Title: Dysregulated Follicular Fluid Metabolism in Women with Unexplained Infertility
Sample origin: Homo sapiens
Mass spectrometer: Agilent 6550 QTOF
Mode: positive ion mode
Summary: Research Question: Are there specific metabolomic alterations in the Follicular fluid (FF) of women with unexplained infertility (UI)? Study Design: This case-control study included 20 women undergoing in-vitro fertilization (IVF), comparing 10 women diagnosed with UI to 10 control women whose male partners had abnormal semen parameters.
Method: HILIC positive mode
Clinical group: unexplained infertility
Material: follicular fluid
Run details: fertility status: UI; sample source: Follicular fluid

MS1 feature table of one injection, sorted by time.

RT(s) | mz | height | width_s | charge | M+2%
1063 | 912.7893 | 2.8e3 | 25 | - | -
1063 | 914.8048 | 2.5e3 | 17 | - | -
1063 | 433.0988 | 1.9e3 | 87 | - | -
1063 | 248.0695 | 1.8e3 | 94 | - | -
1063 | 681.4793 | 1.6e3 | 116 | - | -
1063 | 312.3231 | 1.5e3 | 135 | - | -
1067 | 864.7929 | 7.3e3 | 27 | 1 | -
1067 | 890.8083 | 6.7e3 | 27 | 1 | -
1067 | 369.3478 | 4.3e3 | 40 | - | -
1067 | 916.8229 | 2.6e3 | 23 | - | -
1067 | 579.5286 | 1.9e3 | 27 | - | -
1072 | 932.8531 | 1.7e3 | 18 | - | -
1072 | 313.0358 | 1.5e3 | 18 | - | -
1075 | 276.1035 | 4.2e3 | 136 | - | -
1075 | 607.2605 | 3.5e3 | 71 | - | -
1075 | 109.0509 | 2.8e3 | 161 | - | -
1075 | 608.2660 | 2.6e3 | 98 | - | -
1075 | 244.1083 | 2.6e3 | 80 | - | -
1075 | 108.0434 | 2.3e3 | 281 | - | -
1075 | 801.1395 | 2.3e3 | 101 | - | -
1075 | 532.4339 | 2.1e3 | 190 | - | -
1075 | 283.1735 | 2.0e3 | 44 | - | -
1075 | 488.3898 | 1.9e3 | 130 | - | -
1075 | 352.3177 | 1.7e3 | 315 | - | -
1075 | 564.3550 | 1.2e3 | 90 | - | -
1081 | 217.0876 | 4.7e3 | 39 | - | -
1081 | 336.3220 | 2.9e3 | 242 | - | -
1081 | 628.5452 | 2.6e3 | 107 | - | -
1081 | 173.0735 | 2.2e3 | 27 | - | -
1081 | 572.4787 | 1.8e3 | 112 | - | -
1081 | 411.1083 | 1.8e3 | 271 | - | -
1081 | 260.0940 | 1.4e3 | 63 | - | -
1085 | 116.9988 | 5.1e3 | 120 | - | -
1085 | 131.0145 | 3.0e3 | 201 | - | -
1085 | 600.5131 | 2.4e3 | 130 | - | -
1085 | 133.0298 | 2.2e3 | 134 | - | -
1085 | 313.2718 | 1.5e3 | 50 | - | -
1090 | 246.0781 | 3.1e3 | 274 | - | -
1090 | 205.0698 | 2.8e3 | 325 | - | -
1090 | 656.5769 | 2.6e3 | 118 | 1 | -
